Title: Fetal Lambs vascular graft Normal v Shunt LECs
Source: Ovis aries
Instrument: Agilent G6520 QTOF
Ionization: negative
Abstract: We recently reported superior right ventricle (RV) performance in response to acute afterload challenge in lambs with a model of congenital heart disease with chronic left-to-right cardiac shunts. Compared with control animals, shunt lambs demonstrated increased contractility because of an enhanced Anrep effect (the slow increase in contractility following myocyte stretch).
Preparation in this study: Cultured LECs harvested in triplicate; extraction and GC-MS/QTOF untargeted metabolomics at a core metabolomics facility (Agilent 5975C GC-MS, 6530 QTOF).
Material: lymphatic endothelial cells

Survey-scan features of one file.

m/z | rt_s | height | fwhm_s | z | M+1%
388.712 | 398 | 1.9e3 | 20 | - | -
911.345 | 398 | 1.8e3 | 15 | - | -
999.288 | 398 | 1.8e3 | 9 | - | -
967.300 | 398 | 1.8e3 | 10 | - | -
649.527 | 398 | 1.8e3 | 16 | - | -
998.290 | 398 | 1.8e3 | 10 | - | -
682.502 | 398 | 1.7e3 | 15 | - | -
1056.259 | 398 | 1.6e3 | 9 | - | -
826.403 | 398 | 1.5e3 | 9 | - | -
201.024 | 399 | 4.1e3 | 106 | - | -
235.001 | 400 | 4.7e3 | 20 | - | -
466.679 | 400 | 3.9e3 | 27 | - | -
234.880 | 400 | 3.9e3 | 27 | - | -
146.987 | 400 | 3.0e3 | 27 | - | -
492.719 | 400 | 3.0e3 | 24 | - | -
514.760 | 400 | 3.0e3 | 25 | - | -
1029.872 | 400 | 2.1e3 | 27 | - | -
488.721 | 400 | 2.1e3 | 27 | - | -
444.943 | 400 | 1.6e3 | 9 | - | -
252.824 | 400 | 1.4e3 | 13 | - | -
143.112 | 400 | 1.3e3 | 27 | - | -
256.921 | 401 | 3.4e3 | 7 | - | -
302.859 | 401 | 1.8e3 | 14 | - | -
958.834 | 401 | 1.7e3 | 9 | - | -
216.998 | 402 | 4.2e3 | 25 | - | -
432.769 | 402 | 2.3e3 | 21 | - | -
550.638 | 402 | 2.0e3 | 7 | - | -
400.855 | 402 | 1.6e3 | 9 | - | -
1143.018 | 402 | 1.6e3 | 11 | - | -
788.351 | 402 | 1.5e3 | 9 | - | -
776.364 | 402 | 1.4e3 | 27 | - | -
690.584 | 402 | 1.4e3 | 12 | - | -
1092.051 | 402 | 1.3e3 | 20 | - | -
96.930 | 404 | 4.3e3 | 27 | - | -
820.358 | 404 | 1.7e3 | 27 | - | -
548.585 | 404 | 1.6e3 | 27 | - | -
434.795 | 404 | 1.6e3 | 7 | - | -
588.557 | 404 | 1.6e3 | 26 | - | -
909.242 | 404 | 1.5e3 | 8 | - | -
605.931 | 404 | 1.4e3 | 20 | - | -
419.787 | 404 | 1.3e3 | 7 | - | -
706.913 | 404 | 1.3e3 | 19 | - | -
350.782 | 405 | 3.6e3 | 27 | - | -
283.251 | 405 | 3.6e3 | 27 | - | -
508.585 | 405 | 1.8e3 | 12 | - | -
572.707 | 405 | 1.8e3 | 20 | - | -
243.953 | 405 | 1.7e3 | 9 | - | -
468.676 | 406 | 3.6e3 | 27 | - | -
263.025 | 406 | 2.8e3 | 27 | - | -
883.342 | 406 | 2.8e3 | 6 | - | -
816.368 | 406 | 1.8e3 | 15 | - | -
666.555 | 406 | 1.5e3 | 16 | - | -
430.776 | 406 | 1.5e3 | 16 | - | -
1055.122 | 406 | 1.5e3 | 12 | - | -
978.847 | 406 | 1.4e3 | 27 | - | -
305.203 | 406 | 1.3e3 | 9 | - | -
244.957 | 407 | 2.9e3 | 27 | - | -
376.818 | 407 | 2.3e3 | 19 | - | -
767.443 | 408 | 2.2e3 | 8 | - | -
1031.112 | 409 | 2.0e3 | 27 | - | -
542.573 | 409 | 1.5e3 | 22 | - | -
785.377 | 409 | 1.3e3 | 15 | - | -
642.527 | 409 | 1.3e3 | 15 | - | -
822.318 | 410 | 2.8e3 | 25 | - | -
608.615 | 410 | 2.6e3 | 15 | - | -
248.829 | 410 | 2.1e3 | 27 | - | -
610.615 | 410 | 1.9e3 | 12 | - | -
646.477 | 410 | 1.7e3 | 7 | - | -
964.192 | 410 | 1.3e3 | 16 | - | -
943.311 | 411 | 1.4e3 | 9 | - | -
250.825 | 412 | 2.4e3 | 27 | - | -
865.894 | 412 | 2.2e3 | 27 | - | -
470.674 | 412 | 2.1e3 | 25 | - | -
282.239 | 412 | 2.1e3 | 27 | - | -
879.321 | 412 | 1.9e3 | 16 | - | -
1149.015 | 412 | 1.5e3 | 13 | 1 | 107
709.510 | 412 | 1.3e3 | 24 | - | -
1085.077 | 413 | 2.3e3 | 11 | - | -
787.375 | 413 | 2.1e3 | 17 | - | -
614.495 | 413 | 1.9e3 | 21 | - | -
258.913 | 413 | 1.5e3 | 7 | - | -
708.405 | 413 | 1.4e3 | 6 | - | -
904.396 | 413 | 1.3e3 | 15 | - | -
940.202 | 414 | 2.6e3 | 27 | - | -
789.374 | 414 | 2.4e3 | 25 | - | -
916.215 | 414 | 2.2e3 | 18 | - | -
1113.088 | 414 | 1.6e3 | 13 | - | -
272.861 | 414 | 1.6e3 | 7 | - | -
535.679 | 414 | 1.4e3 | 16 | - | -
938.214 | 414 | 1.4e3 | 11 | - | -
390.794 | 414 | 1.3e3 | 17 | - | -
593.617 | 414 | 1.3e3 | 16 | - | -
983.863 | 415 | 4.5e3 | 25 | - | -
969.172 | 415 | 3.8e3 | 21 | - | -
1145.010 | 415 | 3.1e3 | 22 | - | -
154.065 | 415 | 2.9e3 | 39 | - | -
1059.093 | 415 | 2.4e3 | 20 | - | -
254.890 | 415 | 2.0e3 | 25 | - | -
440.809 | 415 | 1.6e3 | 25 | - | -
419.793 | 415 | 1.5e3 | 11 | - | -
332.729 | 415 | 1.5e3 | 12 | - | -
410.726 | 415 | 1.4e3 | 13 | - | -
904.385 | 415 | 1.3e3 | 17 | - | -
908.233 | 416 | 2.9e3 | 25 | - | -
855.272 | 416 | 2.8e3 | 25 | - | -
619.483 | 416 | 2.7e3 | 26 | - | -
243.951 | 416 | 2.0e3 | 8 | - | -
127.056 | 416 | 1.7e3 | 22 | - | -
996.155 | 416 | 1.7e3 | 7 | - | -
617.487 | 416 | 1.7e3 | 21 | - | -
311.154 | 416 | 1.4e3 | 19 | - | -
1009.884 | 416 | 1.4e3 | 21 | - | -
590.525 | 416 | 1.3e3 | 8 | - | -
648.461 | 417 | 3.5e3 | 22 | - | -
436.820 | 417 | 2.1e3 | 21 | - | -
357.816 | 417 | 2.0e3 | 21 | - | -
646.470 | 417 | 1.9e3 | 7 | - | -
973.166 | 417 | 1.9e3 | 27 | - | -
533.668 | 417 | 1.5e3 | 21 | - | -
378.865 | 417 | 1.4e3 | 5 | - | -
182.964 | 417 | 1.4e3 | 97 | - | -
330.733 | 418 | 4.9e3 | 27 | - | -
910.226 | 418 | 4.8e3 | 27 | - | -
647.458 | 418 | 3.2e3 | 21 | - | -
1084.075 | 418 | 2.6e3 | 21 | - | -
1089.058 | 418 | 2.2e3 | 12 | - | -
763.358 | 418 | 2.2e3 | 25 | - | -
274.780 | 418 | 2.1e3 | 27 | - | -
359.835 | 418 | 1.9e3 | 21 | - | -
438.816 | 418 | 1.7e3 | 21 | - | -
915.218 | 418 | 1.6e3 | 16 | - | -
706.417 | 418 | 1.6e3 | 7 | 2 | 66
136.877 | 418 | 1.5e3 | 27 | - | -
1172.001 | 418 | 1.4e3 | 17 | - | -
795.330 | 419 | 4.6e3 | 27 | - | -
242.958 | 419 | 4.3e3 | 27 | - | -
1086.069 | 419 | 4.3e3 | 27 | 1 | 70
881.247 | 419 | 3.7e3 | 8 | - | -
1144.018 | 419 | 3.5e3 | 27 | - | -
997.153 | 419 | 3.1e3 | 7 | - | -
1057.099 | 419 | 2.7e3 | 16 | - | -
1056.099 | 419 | 2.5e3 | 21 | - | -
508.577 | 419 | 2.2e3 | 12 | - | -
187.005 | 419 | 2.2e3 | 17 | - | -
647.550 | 419 | 1.8e3 | 21 | - | -
621.479 | 419 | 1.8e3 | 25 | - | -
788.356 | 419 | 1.6e3 | 12 | - | -
739.375 | 419 | 1.4e3 | 24 | - | -
976.160 | 419 | 1.3e3 | 21 | - | -
1146.011 | 420 | 4.2e3 | 27 | - | -
824.304 | 420 | 3.7e3 | 27 | - | -
1032.110 | 420 | 3.6e3 | 25 | - | -
850.285 | 420 | 3.6e3 | 25 | 1 | 78
766.352 | 420 | 3.2e3 | 27 | - | -
999.150 | 420 | 3.2e3 | 25 | 1 | 91
881.339 | 420 | 3.0e3 | 8 | - | -
941.203 | 420 | 2.9e3 | 21 | 1 | 86
1118.035 | 420 | 2.4e3 | 22 | - | -
768.351 | 420 | 2.4e3 | 22 | - | -
939.209 | 420 | 2.2e3 | 13 | - | -
1114.051 | 420 | 2.2e3 | 25 | - | -
1174.999 | 420 | 2.1e3 | 20 | 1 | 74
361.842 | 420 | 2.1e3 | 25 | - | -
120.045 | 420 | 2.0e3 | 27 | - | -
1173.004 | 420 | 1.9e3 | 9 | - | -
827.298 | 420 | 1.8e3 | 20 | - | -
355.817 | 420 | 1.7e3 | 20 | - | -
858.270 | 420 | 1.6e3 | 17 | - | -
1120.033 | 420 | 1.5e3 | 10 | - | -
1033.848 | 420 | 1.3e3 | 12 | - | -
742.375 | 420 | 1.3e3 | 17 | - | -
1026.121 | 421 | 4.9e3 | 21 | - | -
882.252 | 421 | 3.8e3 | 22 | - | -
856.269 | 421 | 3.7e3 | 27 | - | -
883.248 | 421 | 3.6e3 | 8 | - | -
566.525 | 421 | 3.6e3 | 27 | - | -
649.455 | 421 | 3.6e3 | 25 | - | -
911.225 | 421 | 3.5e3 | 25 | - | -
388.683 | 421 | 3.5e3 | 20 | - | -
679.428 | 421 | 3.2e3 | 18 | - | -
737.378 | 421 | 3.2e3 | 27 | - | -
235.002 | 421 | 3.1e3 | 18 | - | -
1090.059 | 421 | 3.1e3 | 18 | - | -
382.692 | 421 | 3.0e3 | 27 | - | -
764.357 | 421 | 2.9e3 | 22 | - | -
909.232 | 421 | 2.8e3 | 7 | - | -
1031.839 | 421 | 2.2e3 | 25 | - | -
591.610 | 421 | 2.0e3 | 27 | - | -
412.792 | 421 | 1.8e3 | 21 | - | -
589.608 | 421 | 1.7e3 | 20 | - | -
151.057 | 421 | 1.6e3 | 17 | - | -
1061.087 | 421 | 1.6e3 | 20 | - | -
996.876 | 421 | 1.5e3 | 27 | - | -
214.832 | 421 | 1.5e3 | 9 | - | -
325.166 | 421 | 1.5e3 | 7 | - | -
417.777 | 421 | 1.4e3 | 12 | - | -
416.778 | 421 | 1.3e3 | 8 | - | -
207.009 | 424 | 4.2e3 | 27 | - | -
118.969 | 424 | 3.9e3 | 15 | - | -
466.720 | 424 | 3.1e3 | 27 | - | -
767.445 | 424 | 2.9e3 | 4 | - | -
267.071 | 424 | 1.9e3 | 9 | - | -
1003.272 | 424 | 1.4e3 | 9 | - | -
488.766 | 424 | 1.3e3 | 9 | - | -
997.290 | 425 | 2.8e3 | 8 | - | -
374.847 | 425 | 2.5e3 | 9 | - | -
250.835 | 425 | 2.0e3 | 28 | - | -
866.000 | 425 | 2.0e3 | 43 | - | -
252.902 | 425 | 1.9e3 | 8 | - | -
263.036 | 425 | 1.8e3 | 8 | - | -
582.637 | 425 | 1.5e3 | 29 | - | -
914.220 | 427 | 4.4e3 | 8 | - | -
879.914 | 427 | 3.9e3 | 8 | - | -
619.484 | 427 | 3.7e3 | 8 | - | -
1058.090 | 427 | 3.5e3 | 8 | - | -
974.163 | 427 | 3.1e3 | 8 | - | -
851.286 | 427 | 2.9e3 | 8 | - | -
732.387 | 427 | 2.9e3 | 8 | - | -
942.196 | 427 | 2.8e3 | 8 | - | -
361.841 | 427 | 2.2e3 | 8 | - | -
250.826 | 427 | 1.9e3 | 8 | - | -
1176.014 | 427 | 1.8e3 | 8 | - | -
887.343 | 427 | 1.7e3 | 9 | - | -
1092.056 | 427 | 1.7e3 | 8 | - | -
606.613 | 427 | 1.5e3 | 8 | - | -
524.629 | 427 | 1.4e3 | 8 | - | -
533.666 | 427 | 1.3e3 | 8 | - | -
1062.086 | 427 | 1.3e3 | 8 | - | -
535.678 | 427 | 1.3e3 | 8 | - | -
59.014 | 428 | 2.5e3 | 35 | - | -
1118.188 | 428 | 2.4e3 | 8 | - | -
274.790 | 428 | 2.2e3 | 8 | - | -
1173.174 | 428 | 2.0e3 | 13 | - | -
996.296 | 428 | 2.0e3 | 8 | - | -
707.490 | 428 | 1.7e3 | 6 | - | -
248.838 | 428 | 1.5e3 | 9 | - | -
1120.183 | 428 | 1.4e3 | 9 | - | -
129.044 | 429 | 4.7e3 | 8 | - | -
566.525 | 429 | 4.4e3 | 8 | - | -
218.099 | 429 | 4.2e3 | 8 | - | -
884.251 | 429 | 3.3e3 | 8 | - | -
682.423 | 429 | 3.0e3 | 8 | - | -
826.300 | 429 | 2.8e3 | 8 | - | -
350.784 | 429 | 2.8e3 | 8 | - | -
59.024 | 429 | 2.7e3 | 8 | - | -
1118.039 | 429 | 2.7e3 | 8 | - | -
244.957 | 429 | 2.6e3 | 8 | - | -
763.363 | 429 | 2.2e3 | 8 | - | -
973.168 | 429 | 2.1e3 | 8 | - | -
617.485 | 429 | 2.0e3 | 8 | - | -
282.239 | 429 | 2.0e3 | 8 | - | -
263.026 | 429 | 1.8e3 | 7 | - | -
243.952 | 429 | 1.8e3 | 8 | - | -
1173.992 | 429 | 1.8e3 | 8 | - | -
976.159 | 429 | 1.7e3 | 8 | - | -
802.319 | 429 | 1.6e3 | 7 | - | -
248.829 | 429 | 1.6e3 | 8 | - | -
494.754 | 429 | 1.5e3 | 8 | - | -
904.392 | 429 | 1.5e3 | 7 | - | -
291.186 | 429 | 1.5e3 | 8 | - | -
302.973 | 429 | 1.5e3 | 8 | - | -
978.850 | 429 | 1.3e3 | 8 | - | -
556.543 | 430 | 4.9e3 | 8 | - | -
1026.122 | 430 | 4.9e3 | 8 | - | -
279.221 | 430 | 4.9e3 | 8 | - | -
856.270 | 430 | 4.4e3 | 8 | - | -
966.174 | 430 | 4.3e3 | 8 | 1 | 66
207.006 | 430 | 4.2e3 | 8 | - | -
969.176 | 430 | 4.0e3 | 8 | - | -
764.355 | 430 | 3.7e3 | 8 | - | -
388.684 | 430 | 3.5e3 | 8 | - | -
1084.081 | 430 | 3.0e3 | 8 | 1 | 93
1147.009 | 430 | 3.0e3 | 8 | - | -
1001.148 | 430 | 2.9e3 | 7 | - | -
997.156 | 430 | 2.9e3 | 8 | - | -
466.679 | 430 | 2.9e3 | 8 | - | -
1115.065 | 430 | 2.8e3 | 8 | - | -
940.201 | 430 | 2.8e3 | 8 | - | -
508.576 | 430 | 2.5e3 | 8 | - | -
1031.114 | 430 | 2.5e3 | 8 | - | -
127.057 | 430 | 2.4e3 | 8 | - | -
357.817 | 430 | 1.9e3 | 8 | - | -
359.839 | 430 | 1.9e3 | 7 | - | -
232.884 | 430 | 1.9e3 | 7 | - | -
584.576 | 430 | 1.8e3 | 8 | - | -
589.607 | 430 | 1.7e3 | 8 | - | -
352.782 | 430 | 1.7e3 | 8 | - | -
938.207 | 430 | 1.7e3 | 8 | - | -
591.608 | 430 | 1.7e3 | 8 | - | -
944.195 | 430 | 1.6e3 | 8 | - | -
681.424 | 430 | 1.5e3 | 8 | - | -
1091.060 | 430 | 1.4e3 | 8 | - | -
708.407 | 430 | 1.4e3 | 8 | - | -
415.768 | 430 | 1.4e3 | 8 | - | -
968.876 | 430 | 1.3e3 | 8 | - | -
244.966 | 431 | 2.6e3 | 40 | - | -
464.722 | 431 | 1.6e3 | 25 | - | -
964.320 | 431 | 1.4e3 | 8 | - | -
217.003 | 432 | 3.9e3 | 49 | - | -
352.806 | 432 | 1.8e3 | 21 | - | -
606.679 | 432 | 1.4e3 | 20 | - | -
1146.013 | 433 | 5.0e3 | 8 | - | -
800.318 | 433 | 5.0e3 | 8 | - | -
850.282 | 433 | 4.0e3 | 8 | - | -
649.456 | 433 | 3.9e3 | 8 | - | -
242.959 | 433 | 3.8e3 | 8 | - | -
825.304 | 433 | 3.6e3 | 8 | - | -
999.149 | 433 | 3.6e3 | 8 | - | -
881.253 | 433 | 3.5e3 | 8 | - | -
216.999 | 433 | 3.4e3 | 8 | - | -
1117.063 | 433 | 3.3e3 | 8 | - | -
822.314 | 433 | 3.2e3 | 8 | - | -
737.380 | 433 | 3.2e3 | 8 | - | -
908.238 | 433 | 3.1e3 | 8 | 1 | 73
1116.040 | 433 | 3.0e3 | 8 | - | -
791.364 | 433 | 3.0e3 | 8 | - | -
855.274 | 433 | 3.0e3 | 8 | - | -
789.377 | 433 | 2.9e3 | 8 | - | -
624.475 | 433 | 2.9e3 | 8 | - | -
1089.060 | 433 | 2.8e3 | 8 | - | -
941.206 | 433 | 2.8e3 | 8 | - | -
274.780 | 433 | 2.4e3 | 8 | - | -
768.348 | 433 | 2.3e3 | 8 | - | -
1002.145 | 433 | 2.2e3 | 8 | - | -
646.471 | 433 | 2.1e3 | 8 | - | -
151.058 | 433 | 2.1e3 | 8 | - | -
1034.106 | 433 | 2.0e3 | 8 | - | -
915.220 | 433 | 1.8e3 | 8 | - | -
647.545 | 433 | 1.7e3 | 8 | - | -
434.816 | 433 | 1.6e3 | 8 | - | -
278.931 | 433 | 1.5e3 | 8 | - | -
589.510 | 433 | 1.4e3 | 8 | - | -
591.507 | 433 | 1.3e3 | 8 | - | -
1176.169 | 435 | 2.1e3 | 44 | - | -
355.841 | 435 | 2.0e3 | 91 | - | -
282.252 | 435 | 1.9e3 | 20 | - | -
348.813 | 435 | 1.8e3 | 20 | - | -
589.667 | 435 | 1.6e3 | 26 | - | -
216.921 | 435 | 1.6e3 | 13 | - | -
203.019 | 436 | 4.9e3 | 21 | - | -
533.721 | 436 | 1.4e3 | 19 | - | -
1061.229 | 437 | 1.8e3 | 18 | - | -
314.891 | 437 | 1.8e3 | 16 | - | -
709.587 | 438 | 1.5e3 | 16 | - | -
234.888 | 438 | 1.4e3 | 16 | - | -
413.808 | 438 | 1.4e3 | 49 | - | -
187.005 | 439 | 2.1e3 | 49 | - | -
196.874 | 439 | 1.7e3 | 54 | - | -
883.451 | 440 | 4.0e3 | 9 | - | -
290.849 | 440 | 3.8e3 | 21 | - | -
438.852 | 440 | 2.1e3 | 56 | - | -
419.823 | 440 | 1.5e3 | 21 | - | -
492.779 | 440 | 1.4e3 | 11 | - | -
1061.330 | 440 | 1.3e3 | 8 | - | -
232.892 | 440 | 1.3e3 | 10 | - | -
708.482 | 441 | 1.9e3 | 23 | - | -
705.581 | 441 | 1.4e3 | 10 | - | -
885.431 | 442 | 3.3e3 | 9 | - | -
1059.240 | 442 | 2.9e3 | 21 | - | -
649.620 | 442 | 2.4e3 | 22 | - | -
196.875 | 442 | 1.8e3 | 82 | - | -
967.818 | 442 | 1.8e3 | 16 | - | -
494.807 | 442 | 1.8e3 | 16 | - | -
248.837 | 442 | 1.5e3 | 40 | - | -
171.138 | 442 | 1.3e3 | 25 | - | -
300.991 | 443 | 3.1e3 | 53 | - | -
436.853 | 443 | 2.6e3 | 61 | - | -
256.902 | 443 | 2.1e3 | 12 | - | -
820.427 | 443 | 1.3e3 | 9 | - | -
1112.230 | 443 | 1.3e3 | 10 | - | -
1177.167 | 444 | 1.9e3 | 11 | - | -
978.978 | 444 | 1.8e3 | 195 | - | -
434.855 | 444 | 1.5e3 | 13 | - | -
881.452 | 445 | 3.6e3 | 20 | - | -
707.578 | 445 | 1.5e3 | 16 | - | -
879.362 | 446 | 1.9e3 | 11 | - | -
302.989 | 446 | 1.8e3 | 44 | - | -
885.352 | 447 | 3.1e3 | 8 | - | -
194.877 | 447 | 2.4e3 | 80 | - | -
205.017 | 447 | 1.9e3 | 40 | - | -
887.347 | 447 | 1.5e3 | 7 | - | -
1059.243 | 448 | 2.9e3 | 6 | - | -
1119.216 | 448 | 2.2e3 | 12 | - | -
591.567 | 448 | 2.0e3 | 33 | - | -
291.199 | 448 | 1.8e3 | 13 | - | -
589.571 | 448 | 1.7e3 | 29 | - | -
218.920 | 448 | 1.5e3 | 33 | - | -
883.407 | 449 | 4.3e3 | 10 | - | -
192.881 | 449 | 2.1e3 | 143 | - | -
1068.225 | 449 | 1.4e3 | 36 | - | -
964.318 | 449 | 1.3e3 | 21 | - | -
1105.536 | 449 | 1.3e3 | 17 | - | -
1186.148 | 450 | 1.4e3 | 28 | - | -
820.440 | 451 | 1.3e3 | 6 | - | -
733.475 | 452 | 1.7e3 | 26 | - | -
319.231 | 452 | 1.5e3 | 24 | - | -
412.822 | 455 | 2.0e3 | 26 | - | -
332.750 | 456 | 1.8e3 | 38 | - | -
533.712 | 456 | 1.7e3 | 71 | - | -
788.446 | 456 | 1.7e3 | 28 | - | -
